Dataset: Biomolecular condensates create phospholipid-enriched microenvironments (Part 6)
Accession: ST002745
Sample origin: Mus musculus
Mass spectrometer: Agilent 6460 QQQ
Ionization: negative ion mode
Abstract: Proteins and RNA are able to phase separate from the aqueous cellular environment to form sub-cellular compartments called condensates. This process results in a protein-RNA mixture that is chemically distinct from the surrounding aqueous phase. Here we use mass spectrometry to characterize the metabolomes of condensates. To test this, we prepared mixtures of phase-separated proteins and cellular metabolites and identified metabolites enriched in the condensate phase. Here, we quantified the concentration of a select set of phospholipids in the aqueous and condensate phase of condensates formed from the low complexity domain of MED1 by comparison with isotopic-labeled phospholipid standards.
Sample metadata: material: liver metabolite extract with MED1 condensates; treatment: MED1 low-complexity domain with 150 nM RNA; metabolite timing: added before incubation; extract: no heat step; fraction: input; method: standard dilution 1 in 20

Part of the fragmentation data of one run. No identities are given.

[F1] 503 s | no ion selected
peak_list <- data.frame(mz = c(255.2000),
  intensity = c(100))

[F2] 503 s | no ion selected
peak_list <- data.frame(mz = c(255.2000),
  intensity = c(100))

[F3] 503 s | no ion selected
peak_list <- data.frame(mz = c(288.2900),
  intensity = c(100))

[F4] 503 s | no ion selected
peak_list <- data.frame(mz = c(241.2000),
  intensity = c(100))

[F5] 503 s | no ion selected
peak_list <- data.frame(mz = c(241.0000),
  intensity = c(100))

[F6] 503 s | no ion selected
peak_list <- data.frame(mz = c(255.2000),
  intensity = c(100))

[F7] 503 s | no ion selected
peak_list <- data.frame(mz = c(255.2000),
  intensity = c(100))

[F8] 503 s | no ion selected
peak_list <- data.frame(mz = c(255.2000),
  intensity = c(100))

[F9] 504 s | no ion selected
peak_list <- data.frame(mz = c(255.2000),
  intensity = c(100))

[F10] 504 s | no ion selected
peak_list <- data.frame(mz = c(288.2900),
  intensity = c(100))

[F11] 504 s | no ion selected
peak_list <- data.frame(mz = c(241.2000),
  intensity = c(100))

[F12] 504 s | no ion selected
peak_list <- data.frame(mz = c(241.0000),
  intensity = c(100))

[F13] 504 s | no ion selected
peak_list <- data.frame(mz = c(255.2000),
  intensity = c(100))

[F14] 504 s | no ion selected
peak_list <- data.frame(mz = c(255.2000),
  intensity = c(100))

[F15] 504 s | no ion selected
peak_list <- data.frame(mz = c(255.2000),
  intensity = c(100))

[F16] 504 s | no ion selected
peak_list <- data.frame(mz = c(255.2000),
  intensity = c(100))

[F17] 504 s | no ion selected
peak_list <- data.frame(mz = c(288.2900),
  intensity = c(100))

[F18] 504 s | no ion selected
peak_list <- data.frame(mz = c(241.2000),
  intensity = c(100))

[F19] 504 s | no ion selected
peak_list <- data.frame(mz = c(241.0000),
  intensity = c(100))

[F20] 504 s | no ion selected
peak_list <- data.frame(mz = c(255.2000),
  intensity = c(100))

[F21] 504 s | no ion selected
peak_list <- data.frame(mz = c(255.2000),
  intensity = c(100))

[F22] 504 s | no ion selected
peak_list <- data.frame(mz = c(255.2000),
  intensity = c(100))

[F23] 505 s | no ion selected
peak_list <- data.frame(mz = c(255.2000),
  intensity = c(100))

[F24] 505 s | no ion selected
peak_list <- data.frame(mz = c(288.2900),
  intensity = c(100))

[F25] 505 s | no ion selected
peak_list <- data.frame(mz = c(241.2000),
  intensity = c(100))

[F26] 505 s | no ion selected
peak_list <- data.frame(mz = c(241.0000),
  intensity = c(100))

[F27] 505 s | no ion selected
peak_list <- data.frame(mz = c(255.2000),
  intensity = c(100))

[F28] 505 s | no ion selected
peak_list <- data.frame(mz = c(255.2000),
  intensity = c(100))

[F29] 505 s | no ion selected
peak_list <- data.frame(mz = c(255.2000),
  intensity = c(100))

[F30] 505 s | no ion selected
peak_list <- data.frame(mz = c(255.2000),
  intensity = c(100))
